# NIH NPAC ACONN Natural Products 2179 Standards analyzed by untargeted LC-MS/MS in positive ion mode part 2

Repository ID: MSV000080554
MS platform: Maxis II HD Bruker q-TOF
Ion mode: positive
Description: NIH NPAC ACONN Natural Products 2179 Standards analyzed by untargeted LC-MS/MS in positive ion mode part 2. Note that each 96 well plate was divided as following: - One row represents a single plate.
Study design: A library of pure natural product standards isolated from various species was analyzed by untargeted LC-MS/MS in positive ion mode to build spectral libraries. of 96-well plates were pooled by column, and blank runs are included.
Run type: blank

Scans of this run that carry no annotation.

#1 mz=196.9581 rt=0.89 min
"79.0232","31"
"90.9468","17"
"107.0477","9"
"108.9587","10"
"118.9404","9"
"123.9404","11"
"129.9966","10"
"134.9568","59"
"140.8691","11"
"150.9500","16"
"152.9355","10"
"152.9684","100"
"158.0176","15"
"168.9607","20"
"170.9855","16"
"178.9435","13"
"186.9384","11"
"186.9994","11"

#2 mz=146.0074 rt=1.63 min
"70.9479","54"
"72.9387","23"
"86.0023","24"
"94.9967","52"
"95.0089","100"
"96.0003","21"
"104.0022","37"
"115.0215","20"
"116.0126","53"
"117.0609","28"
"118.9228","24"
"120.9236","19"
"136.9392","17"

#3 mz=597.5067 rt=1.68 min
"96.0204","5"
"154.9843","8"
"155.9754","5"
"210.9327","6"
"440.8466","5"
"451.4833","8"
"498.4959","8"
"507.5021","12"
"519.5034","24"
"519.5496","5"
"519.9713","11"
"528.4466","8"
"528.5009","100"
"528.9995","25"
"537.5023","22"
"538.0209","6"
"545.9498","5"
"565.9678","6"

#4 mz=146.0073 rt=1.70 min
"72.9365","16"
"87.9081","13"
"94.9333","39"
"95.0101","100"
"95.9831","21"
"97.0107","14"
"99.0031","12"
"104.0139","26"
"104.9810","14"
"106.9782","15"
"119.0022","16"
"121.9456","22"
"134.9220","18"

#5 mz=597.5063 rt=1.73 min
"95.0115","5"
"172.9985","9"
"249.0021","5"
"413.9188","4"
"442.4850","8"
"453.9478","8"
"459.1385","7"
"472.5088","5"
"507.5033","19"
"519.4880","15"
"519.9916","5"
"528.4249","7"
"528.4960","100"
"528.6885","5"
"528.9994","12"
"529.5032","7"
"537.5009","15"
"566.9413","6"

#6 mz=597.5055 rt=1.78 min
"95.0089","16"
"154.9843","15"
"247.9281","7"
"321.9294","9"
"451.4952","8"
"460.5064","10"
"507.4959","31"
"519.4955","27"
"519.7038","12"
"520.4816","7"
"528.4958","100"
"528.9640","9"
"529.0037","16"
"529.4934","27"
"537.5077","25"
"537.9985","9"
"545.9501","12"
"565.9600","24"

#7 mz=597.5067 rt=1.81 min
"93.0156","7"
"95.0104","6"
"154.9898","5"
"172.9956","14"
"247.9331","6"
"321.9429","6"
"451.4986","11"
"507.5021","25"
"519.4976","15"
"519.9859","7"
"522.7701","5"
"528.5011","100"
"528.9871","14"
"529.4946","6"
"537.5024","21"
"545.9612","19"
"565.9616","7"
"566.9879","6"

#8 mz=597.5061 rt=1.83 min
"154.9870","15"
"172.9943","10"
"188.9806","5"
"451.4959","6"
"480.9743","6"
"498.4897","9"
"498.9879","4"
"507.4987","6"
"519.4899","22"
"519.7096","7"
"520.0032","4"
"528.4117","4"
"528.4975","100"
"529.0004","14"
"537.5009","25"
"537.9899","4"
"545.9586","5"
"565.9707","7"

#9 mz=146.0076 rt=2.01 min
"70.9564","75"
"89.9416","31"
"90.9437","13"
"95.0078","100"
"95.9970","25"
"97.0085","28"
"99.0045","31"
"102.9235","8"
"104.0156","21"
"106.9423","25"
"106.9646","12"
"129.0463","21"
"134.9204","45"

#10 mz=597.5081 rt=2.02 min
"119.0125","7"
"154.9864","7"
"170.9561","5"
"172.9920","14"
"175.9859","5"
"247.9313","6"
"358.9455","6"
"451.9811","6"
"453.9551","4"
"498.4906","10"
"507.5027","10"
"519.4910","15"
"519.7070","6"
"528.5009","100"
"528.9919","20"
"537.5047","7"
"538.0034","5"
"545.9564","6"

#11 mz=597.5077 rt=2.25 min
"136.9736","4"
"154.9835","4"
"172.9980","8"
"321.9400","4"
"395.4874","5"
"442.4924","6"
"451.4911","13"
"453.9357","5"
"498.4907","10"
"507.4907","8"
"519.4956","12"
"523.4683","4"
"528.4975","100"
"528.7499","5"
"529.0005","21"
"529.5071","6"
"537.5058","13"
"565.9658","5"

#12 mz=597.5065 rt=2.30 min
"136.9751","6"
"154.9854","5"
"172.9929","7"
"433.9609","5"
"451.4875","10"
"472.4933","5"
"481.4989","4"
"498.4984","7"
"507.4990","12"
"508.0040","4"
"519.4900","12"
"519.9924","5"
"528.4985","100"
"529.0023","9"
"537.4971","16"
"538.0082","8"
"545.9553","6"
"565.9741","7"

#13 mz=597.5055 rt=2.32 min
"95.0095","6"
"136.9721","7"
"154.9960","12"
"172.9975","16"
"191.0059","7"
"320.9164","5"
"321.9281","5"
"451.5057","8"
"460.4969","7"
"507.5069","17"
"519.4924","21"
"528.4968","100"
"528.7437","8"
"529.0016","32"
"529.4909","17"
"530.4973","6"
"537.4999","21"
"565.9604","15"

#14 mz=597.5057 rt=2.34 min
"136.9718","8"
"154.9871","11"
"155.9787","7"
"172.9926","7"
"451.4948","12"
"454.9391","6"
"460.4719","5"
"507.5055","5"
"519.4899","18"
"519.9991","4"
"523.9429","4"
"528.4996","100"
"528.9005","6"
"528.9995","19"
"529.4942","9"
"537.4985","24"
"537.9981","6"
"539.9999","6"

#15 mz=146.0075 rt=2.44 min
"77.9887","32"
"86.0027","28"
"86.9918","27"
"90.9483","10"
"90.9927","26"
"95.0096","100"
"95.9990","68"
"99.0038","8"
"104.0139","69"
"107.9457","10"
"116.0077","27"
"117.0611","5"
"124.0173","13"

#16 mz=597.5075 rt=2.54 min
"154.9880","6"
"172.9957","14"
"256.9647","5"
"321.9254","16"
"341.9381","6"
"395.4837","9"
"451.4991","14"
"498.4949","7"
"507.4940","9"
"519.4917","16"
"528.4965","100"
"529.0017","20"
"529.4918","7"
"537.5053","20"
"545.9608","16"
"565.9621","17"
"566.9520","5"
"566.9868","5"

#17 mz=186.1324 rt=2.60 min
"76.9948","11"
"79.0191","100"
"80.0226","8"
"90.9003","7"
"97.0309","35"
"97.0505","15"
"99.0045","11"
"111.0503","15"
"116.9646","11"
"117.9597","18"
"118.0349","13"
"123.0145","9"
"135.9677","9"
"142.9513","8"
"143.0095","7"
"143.9849","16"
"149.0678","11"
"159.0080","15"

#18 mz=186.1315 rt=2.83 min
"75.0240","10"
"75.0346","10"
"77.0056","14"
"79.0204","100"
"88.9399","10"
"91.0601","8"
"95.0201","7"
"96.9953","11"
"97.0080","14"
"97.0302","26"
"99.0085","13"
"127.0948","16"
"155.9864","8"
"159.0025","12"
"163.1139","7"
"171.9095","9"
"175.9900","7"
"181.1303","10"

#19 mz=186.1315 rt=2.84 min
"75.0289","6"
"79.0192","100"
"93.0711","19"
"97.0298","7"
"97.0471","6"
"99.0030","10"
"102.0361","7"
"108.9162","8"
"113.0190","10"
"128.9611","6"
"134.9163","6"
"134.9699","7"
"135.0849","5"
"135.9669","6"
"143.9841","17"
"155.0260","5"
"155.0734","8"
"163.1146","14"

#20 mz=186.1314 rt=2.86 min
"75.0248","15"
"77.0322","7"
"79.0191","100"
"80.9997","5"
"93.0194","6"
"95.0147","13"
"96.9960","15"
"97.0293","11"
"102.0111","6"
"102.0377","4"
"102.9705","5"
"114.0317","6"
"117.0704","13"
"124.9823","5"
"143.9820","4"
"145.1038","4"
"163.1224","5"
"181.1226","5"

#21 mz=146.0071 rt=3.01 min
"86.0035","27"
"86.9915","67"
"95.0106","62"
"95.9988","49"
"97.0079","34"
"104.0146","100"
"108.0133","45"
"116.0043","17"
"132.9419","7"
"137.9243","13"

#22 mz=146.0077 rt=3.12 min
"86.0021","57"
"86.9920","66"
"87.9025","25"
"95.9976","52"
"96.0146","73"
"97.0067","48"
"104.0118","100"
"108.9603","53"
"117.0178","31"
"117.0714","62"
"128.0210","45"
"134.9151","24"

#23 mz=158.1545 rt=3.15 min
"71.0071","8"
"78.9998","11"
"85.9892","10"
"86.9957","15"
"92.9523","10"
"95.0092","74"
"95.0323","13"
"96.0020","33"
"96.9842","12"
"97.0085","39"
"104.0154","100"
"105.0071","14"
"108.0117","8"
"117.0025","13"
"120.0267","11"
"125.0169","9"
"134.9887","10"
"158.1530","22"

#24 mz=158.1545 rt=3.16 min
"72.9352","4"
"77.9802","3"
"79.0198","12"
"81.0146","4"
"86.0033","14"
"86.9955","12"
"95.0086","100"
"95.9980","21"
"97.0080","22"
"102.0922","6"
"104.0122","48"
"105.0121","4"
"113.0197","7"
"116.0082","7"
"116.0296","13"
"135.9152","5"
"143.9814","7"
"158.1550","25"

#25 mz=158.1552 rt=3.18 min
"76.9981","9"
"79.0212","34"
"81.0133","5"
"86.0015","6"
"90.9482","5"
"95.0077","100"
"96.0011","35"
"97.0089","62"
"103.9991","7"
"104.0148","30"
"107.9516","6"
"108.0076","6"
"116.0074","8"
"117.0210","7"
"118.9954","12"
"128.0642","10"
"143.9456","5"
"158.1548","15"

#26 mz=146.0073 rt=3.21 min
"86.0007","36"
"86.9905","26"
"88.9927","21"
"90.9481","52"
"95.0056","86"
"95.9994","93"
"96.9999","48"
"98.9485","18"
"104.0188","100"
"105.0454","34"
"117.0155","19"
"118.9948","25"

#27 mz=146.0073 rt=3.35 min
"80.0269","65"
"80.9928","69"
"90.9501","62"
"91.0558","71"
"103.9734","48"
"104.0209","100"
"105.9538","32"
"108.0114","57"
"108.9569","28"
"116.0087","53"
"123.9616","48"
"142.0159","88"

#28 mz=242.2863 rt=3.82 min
"71.0804","6"
"84.9564","17"
"93.0690","5"
"102.9671","4"
"121.9945","9"
"140.0046","8"
"141.9585","5"
"142.9680","6"
"169.1968","6"
"170.9818","5"
"183.0493","8"
"200.0112","15"
"242.2879","100"

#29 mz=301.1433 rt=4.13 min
"127.0090","18"
"129.0205","14"
"130.9965","16"
"145.0195","12"
"145.0689","17"
"151.9450","21"
"165.0201","21"
"167.0618","7"
"168.9635","13"
"223.1522","8"
"240.2107","5"
"243.7815","18"
"271.0866","8"
"273.0425","13"
"278.9556","10"
"301.1390","100"

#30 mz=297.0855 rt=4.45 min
"74.0457","19"
"91.0576","35"
"138.9870","18"
"206.0214","22"
"222.0190","23"
"223.0320","37"
"225.0414","88"
"226.0466","28"
"227.0220","80"
"267.0017","94"
"268.0104","26"
"272.9892","16"
"281.0508","53"
"281.3213","15"
"283.0299","100"
"284.0177","17"
"284.0367","23"
"285.0092","16"

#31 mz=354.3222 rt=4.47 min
"77.0028","35"
"77.0402","50"
"79.0197","87"
"91.0572","28"
"103.0607","63"
"115.0619","53"
"131.0563","29"
"131.0881","100"
"135.0846","28"
"145.0945","29"
"147.0849","40"
"149.0968","30"
"169.1405","33"
"176.9940","34"
"271.9454","40"
"295.2841","60"
"313.2934","97"
"331.3100","81"

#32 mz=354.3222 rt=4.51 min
"71.0258","14"
"79.0204","100"
"83.0830","15"
"93.0356","24"
"95.0166","64"
"103.0567","13"
"121.0667","12"
"131.0894","24"
"184.8952","12"
"204.8974","15"
"229.1999","12"
"268.2504","13"
"293.1750","13"
"293.2676","13"
"313.2933","60"
"331.3018","93"
"332.3116","26"
"354.3221","19"

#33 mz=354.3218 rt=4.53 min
"75.0266","15"
"79.0192","100"
"80.9884","15"
"93.0369","15"
"95.0201","68"
"95.0860","17"
"97.0285","33"
"113.0231","35"
"117.0734","32"
"131.0900","21"
"141.1130","24"
"149.0968","29"
"189.0043","15"
"189.0372","14"
"285.2696","13"
"313.2890","32"
"331.2993","60"
"349.3079","38"

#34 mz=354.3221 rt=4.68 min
"71.0854","14"
"75.0243","14"
"77.0438","13"
"79.0181","100"
"91.0578","15"
"95.0860","16"
"99.0653","12"
"107.0866","11"
"109.0994","21"
"117.0742","22"
"123.1116","10"
"127.1307","10"
"136.1229","13"
"147.0823","14"
"168.1418","10"
"195.1778","11"
"313.2947","53"
"331.3036","45"

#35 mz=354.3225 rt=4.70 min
"72.0455","8"
"77.0027","16"
"79.0200","100"
"93.0370","10"
"95.0147","11"
"95.0855","12"
"97.0313","13"
"99.0697","10"
"99.0833","11"
"100.0638","8"
"101.0798","12"
"113.0274","12"
"131.0854","11"
"147.0842","18"
"295.2792","14"
"313.2917","23"
"331.3050","43"
"354.3274","8"

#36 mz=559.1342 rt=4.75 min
"559.1334","100"
"559.3845","1"
"559.5250","1"

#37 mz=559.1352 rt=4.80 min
"95.0834","2"
"126.0228","3"
"137.0982","2"
"190.9674","2"
"212.0369","2"
"229.0412","2"
"264.0933","3"
"277.1444","4"
"289.0093","5"
"300.0612","2"
"306.0198","2"
"358.7835","4"
"424.7679","2"
"477.3360","2"
"485.3366","3"
"515.2308","3"
"515.9176","3"
"559.1293","100"

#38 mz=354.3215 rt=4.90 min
"71.0845","15"
"75.0235","15"
"77.0419","10"
"79.0205","100"
"95.0143","49"
"96.0226","15"
"97.0304","9"
"97.1030","11"
"103.0536","10"
"106.8874","10"
"111.1151","13"
"117.0740","16"
"135.0833","16"
"149.0994","10"
"181.1429","10"
"313.2919","23"
"314.2965","14"
"331.3055","75"

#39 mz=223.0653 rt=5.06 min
"73.0454","16"
"91.0567","35"
"93.0378","7"
"151.0246","20"
"155.0211","15"
"169.0360","67"
"170.0357","6"
"171.0136","21"
"180.9852","8"
"191.0011","14"
"194.9942","11"
"196.9743","18"
"198.9917","8"
"207.0336","30"
"209.0123","100"
"210.0152","20"
"214.9874","17"
"223.0655","11"

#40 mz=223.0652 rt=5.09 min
"91.0570","26"
"93.0356","23"
"114.9508","40"
"130.9504","12"
"132.9590","29"
"153.0032","21"
"155.0167","24"
"169.0344","66"
"170.0579","13"
"171.0157","24"
"191.0032","43"
"196.9773","49"
"198.9499","17"
"207.0340","13"
"209.0117","100"
"210.0099","22"
"214.9787","21"
"216.9983","14"

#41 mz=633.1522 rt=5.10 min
"73.0498","2"
"91.0584","2"
"163.1143","1"
"169.0779","1"
"227.0424","2"
"281.0628","1"
"288.0214","1"
"301.0602","1"
"335.9031","1"
"357.0757","1"
"359.0136","1"
"360.0343","1"
"361.0288","1"
"517.1133","1"
"528.3725","1"
"544.4069","1"
"631.0801","1"
"633.1517","100"

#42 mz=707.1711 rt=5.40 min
"92.0582","1"
"165.0909","1"
"226.0428","2"
"270.9709","1"
"293.1389","1"
"297.0802","1"
"299.0651","1"
"300.0588","1"
"301.0657","1"
"353.2931","1"
"354.1697","1"
"360.0670","1"
"371.1620","3"
"372.1724","1"
"450.7374","1"
"516.2001","1"
"691.5691","1"
"707.1725","100"

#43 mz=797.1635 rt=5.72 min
"85.1008","5"
"90.9769","7"
"123.0384","5"
"180.9220","6"
"182.1266","6"
"184.8879","6"
"218.9219","5"
"226.9518","8"
"273.1638","4"
"308.8936","4"
"393.3074","6"
"436.9674","5"
"525.1785","4"
"636.6768","6"
"638.0078","7"
"739.5007","6"
"795.4974","6"
"797.1658","100"

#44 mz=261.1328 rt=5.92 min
"79.0219","4"
"92.9492","3"
"107.0480","6"
"122.0740","3"
"128.0434","4"
"130.0826","3"
"133.0597","4"
"161.0950","5"
"170.9950","4"
"176.0928","3"
"182.9009","3"
"194.0078","3"
"210.8890","5"
"228.8929","9"
"233.9001","5"
"246.9086","3"
"247.9075","6"
"261.1313","100"

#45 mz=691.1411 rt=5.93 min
"80.9447","1"
"162.9616","1"
"224.0702","1"
"225.0633","2"
"226.1281","1"
"227.0418","3"
"228.0411","1"
"285.0050","1"
"352.9170","1"
"355.2493","1"
"357.0725","3"
"358.0751","1"
"426.0338","1"
"449.1206","1"
"667.4715","1"
"675.4426","1"
"689.4641","2"
"691.1398","100"

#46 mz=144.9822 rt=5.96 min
"80.9416","3"
"98.9526","13"
"118.9664","5"
"121.9666","100"
"131.9647","11"

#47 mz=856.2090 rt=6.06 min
"91.0569","1"
"287.0080","1"
"299.0623","1"
"300.0612","1"
"301.0584","1"
"302.0602","1"
"303.0224","1"
"355.0690","1"
"356.0714","1"
"357.0676","2"
"358.0659","1"
"359.0713","1"
"360.0318","1"
"362.0302","1"
"372.1047","1"
"373.1008","1"
"374.0990","1"
"856.2089","100"

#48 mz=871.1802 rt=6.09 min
"167.0604","1"
"225.1069","2"
"292.0610","2"
"310.8464","2"
"371.1634","2"
"401.2356","2"
"403.8066","2"
"438.8035","2"
"494.7764","1"
"512.0249","2"
"539.7612","1"
"587.4904","2"
"629.1002","2"
"778.2239","2"
"808.0599","2"
"811.5966","1"
"859.8359","1"
"871.1788","100"

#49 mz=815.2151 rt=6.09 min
"73.0452","16"
"91.0573","79"
"92.0588","14"
"149.0448","23"
"167.0570","97"
"225.0430","40"
"239.0946","77"
"281.0536","13"
"285.0124","47"
"299.0615","100"
"300.0661","27"
"303.0214","19"
"355.0699","97"
"356.0706","32"
"359.0267","29"
"415.0393","15"
"418.9941","21"
"429.0881","16"

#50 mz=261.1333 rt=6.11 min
"92.9482","8"
"102.9587","4"
"115.9635","5"
"116.9728","7"
"120.0659","3"
"122.0618","4"
"152.9858","4"
"161.0668","5"
"164.0680","3"
"170.9654","4"
"170.9959","6"
"189.0143","5"
"194.0113","11"
"210.8864","7"
"220.8697","4"
"228.8927","14"
"256.8893","9"
"261.1324","100"

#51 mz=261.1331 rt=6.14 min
"79.0503","4"
"92.9508","4"
"103.0607","5"
"121.1050","4"
"152.9843","6"
"170.9976","11"
"173.1011","7"
"180.9874","4"
"189.0062","9"
"194.0132","8"
"198.0117","6"
"220.8654","4"
"228.8940","7"
"233.9020","9"
"246.8764","5"
"246.9156","4"
"251.9143","4"
"261.1308","100"

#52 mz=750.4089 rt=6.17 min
"331.1475","2"
"387.2090","3"
"487.1847","2"
"693.3530","12"
"694.3586","5"
"695.3500","4"
"709.2905","3"
"709.3845","100"
"710.3872","35"
"711.3858","30"
"712.3864","3"

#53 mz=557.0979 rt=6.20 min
"107.0505","3"
"141.0749","4"
"158.9674","3"
"184.8950","7"
"185.9891","4"
"203.0087","3"
"225.0418","3"
"234.9676","5"
"284.8172","3"
"341.0409","3"
"344.7793","7"
"347.2772","3"
"369.7853","3"
"371.1010","3"
"419.0454","3"
"472.4176","5"
"504.4851","3"
"557.0940","100"

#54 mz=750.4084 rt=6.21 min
"331.1479","3"
"333.0686","3"
"387.2104","2"
"487.1865","3"
"505.1937","2"
"693.3551","16"
"694.3558","8"
"695.3491","4"
"709.3849","100"
"710.3174","2"
"710.3879","34"
"711.3050","2"
"711.3836","26"

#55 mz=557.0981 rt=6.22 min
"79.0550","57"
"80.9450","43"
"119.0729","48"
"133.9756","44"
"135.0741","55"
"162.9988","54"
"197.0500","50"
"222.9750","46"
"236.8574","50"
"297.0272","45"
"299.0542","65"
"402.9508","76"
"469.7487","64"
"510.1688","63"
"520.5010","48"
"538.5386","62"
"540.5385","52"
"557.0908","100"

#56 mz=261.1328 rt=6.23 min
"79.0218","4"
"91.0558","4"
"102.9430","4"
"110.9585","4"
"133.9800","7"
"136.9811","4"
"146.0729","4"
"158.0746","3"
"170.9968","15"
"179.1063","6"
"189.0951","11"
"195.0145","3"
"204.0632","4"
"211.8905","6"
"227.1379","3"
"238.8814","6"
"246.9029","5"
"261.1306","100"

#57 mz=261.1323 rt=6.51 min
"91.0392","11"
"102.9416","5"
"105.0673","4"
"107.0470","7"
"116.0652","4"
"133.9755","4"
"170.9946","19"
"171.0444","5"
"177.0144","5"
"189.0054","8"
"189.0931","4"
"192.9832","4"
"194.0161","6"
"204.0034","4"
"228.8627","7"
"238.8779","12"
"258.7121","4"
"261.1328","100"

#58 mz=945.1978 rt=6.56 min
"96.9217","8"
"149.1199","8"
"158.9667","7"
"226.9369","7"
"259.0393","7"
"286.0108","7"
"291.0544","10"
"370.8257","7"
"371.1555","7"
"437.2067","9"
"459.1897","8"
"506.8631","8"
"536.1570","9"
"575.8757","8"
"720.4666","13"
"808.8723","7"
"925.6722","8"
"945.1928","100"

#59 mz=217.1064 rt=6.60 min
"80.9463","11"
"130.9172","12"
"161.1161","4"
"170.9675","9"
"171.9411","4"
"189.0063","9"
"217.1070","100"

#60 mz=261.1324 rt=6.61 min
"92.9509","6"
"107.0516","6"
"111.0451","4"
"115.9646","4"
"117.9849","4"
"128.0654","3"
"133.9505","3"
"147.0854","8"
"152.9552","3"
"162.0889","5"
"170.9957","19"
"189.0048","8"
"192.8769","6"
"201.0458","5"
"210.9712","3"
"220.1354","4"
"228.8987","12"
"261.1316","100"

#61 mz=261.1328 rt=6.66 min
"105.0699","5"
"122.0977","3"
"130.0815","6"
"132.9871","3"
"144.0606","4"
"147.0794","6"
"153.9928","4"
"170.9965","13"
"188.0371","3"
"189.0184","4"
"194.0095","7"
"196.0142","3"
"204.0107","4"
"206.1237","3"
"216.7959","4"
"220.8506","4"
"228.8957","9"
"261.1309","100"

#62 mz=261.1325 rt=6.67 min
"105.0691","3"
"107.0491","5"
"110.0373","3"
"116.9764","8"
"119.0870","5"
"128.0683","4"
"128.9695","4"
"152.9870","6"
"161.0903","4"
"170.9950","16"
"189.0104","4"
"189.0933","4"
"190.9852","4"
"194.0092","9"
"220.0439","4"
"232.1340","3"
"233.9037","5"
"261.1310","100"

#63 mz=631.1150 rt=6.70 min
"82.9447","1"
"90.9784","1"
"107.9652","1"
"123.1154","1"
"158.9623","2"
"173.1564","1"
"183.0951","1"
"226.9505","2"
"248.9967","1"
"283.9529","1"
"300.0646","1"
"315.0242","1"
"366.8915","1"
"435.0078","1"
"437.1892","1"
"479.2442","1"
"627.0282","1"
"631.1171","100"

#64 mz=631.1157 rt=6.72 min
"90.9780","4"
"132.9804","1"
"146.9166","2"
"168.9982","1"
"221.0078","1"
"226.9500","3"
"227.0237","1"
"227.9545","1"
"279.0847","1"
"308.1312","1"
"311.0098","1"
"359.0793","1"
"360.0353","1"
"362.9061","1"
"371.1511","2"
"387.2599","1"
"619.9255","2"
"631.1158","100"

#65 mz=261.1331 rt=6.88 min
"107.0485","4"
"115.9668","3"
"122.0562","3"
"128.0627","4"
"133.9745","3"
"147.0822","3"
"161.0982","3"
"170.9965","11"
"171.9983","4"
"188.9900","4"
"193.9999","4"
"211.8798","3"
"218.1420","3"
"228.0496","3"
"228.8943","7"
"236.9930","3"
"251.9125","8"
"261.1324","100"

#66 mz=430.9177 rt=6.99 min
"80.9450","4"
"90.9764","49"
"95.0281","8"
"119.0517","7"
"121.1059","4"
"137.0556","9"
"137.0806","3"
"158.9659","60"
"176.0682","6"
"226.9543","100"
"229.0008","5"
"244.9450","6"
"252.9913","6"
"261.0717","6"
"295.0947","6"
"311.3079","5"
"371.1622","4"
"414.2784","4"

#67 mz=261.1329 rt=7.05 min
"91.0522","3"
"105.0292","3"
"105.0720","3"
"109.1032","3"
"110.9619","5"
"127.9811","4"
"159.0842","3"
"170.9973","10"
"180.9740","4"
"186.1277","4"
"194.0152","5"
"206.1283","3"
"216.1777","4"
"220.1676","3"
"228.8995","11"
"245.1562","3"
"256.8875","5"
"261.1296","100"

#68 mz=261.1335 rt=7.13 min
"91.0525","3"
"105.0320","3"
"115.0536","3"
"118.0656","3"
"128.0677","5"
"133.0670","3"
"152.9835","5"
"161.0974","3"
"164.0669","3"
"169.1423","3"
"170.9970","16"
"185.0424","3"
"193.1165","3"
"194.0141","3"
"210.8856","3"
"228.0697","4"
"246.9067","6"
"261.1314","100"

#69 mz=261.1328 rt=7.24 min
"74.9405","4"
"81.0624","3"
"91.0544","4"
"92.9469","14"
"95.0502","4"
"107.0504","4"
"133.9630","4"
"145.0663","4"
"146.0781","5"
"155.0620","4"
"170.9950","24"
"172.9879","4"
"173.0634","4"
"189.0090","12"
"210.8842","5"
"228.8948","4"
"253.8151","4"
"261.1306","100"

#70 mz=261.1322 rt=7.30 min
"79.0194","5"
"107.0472","12"
"116.9804","7"
"131.0500","8"
"132.0222","6"
"133.0992","6"
"146.0727","6"
"152.9862","8"
"159.0416","6"
"161.0905","5"
"170.9976","15"
"189.0064","11"
"196.9712","7"
"206.1140","6"
"220.1726","10"
"221.1529","5"
"251.9083","6"
"261.1331","100"

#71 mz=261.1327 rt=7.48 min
"91.0573","5"
"105.0320","10"
"105.0724","4"
"106.9599","4"
"118.0775","4"
"133.1038","5"
"152.9853","6"
"154.9738","7"
"170.9974","8"
"173.1048","5"
"177.0934","5"
"189.0053","10"
"189.0935","5"
"194.0125","11"
"200.0656","4"
"220.1720","4"
"228.8972","10"
"261.1306","100"

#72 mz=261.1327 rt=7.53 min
"70.0292","4"
"95.0412","4"
"107.0498","15"
"115.0536","4"
"128.0635","6"
"133.0620","4"
"147.0824","5"
"148.0524","6"
"150.0892","7"
"170.9890","4"
"172.9584","4"
"174.1113","5"
"175.1470","3"
"177.0848","4"
"189.0033","6"
"190.1205","4"
"228.8901","6"
"261.1317","100"

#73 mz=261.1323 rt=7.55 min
"93.0716","4"
"119.0130","4"
"119.0525","13"
"128.0661","4"
"133.0983","4"
"145.0395","4"
"151.1064","4"
"158.9678","4"
"170.9977","13"
"173.0983","3"
"180.9917","4"
"189.0109","10"
"194.0136","9"
"205.1247","8"
"218.1640","10"
"233.8996","4"
"245.1530","8"
"261.1299","100"

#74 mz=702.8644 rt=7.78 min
"90.9767","33"
"158.9656","50"
"226.9530","100"
"294.9384","13"
"362.9286","31"
"430.9149","24"
"498.8985","5"
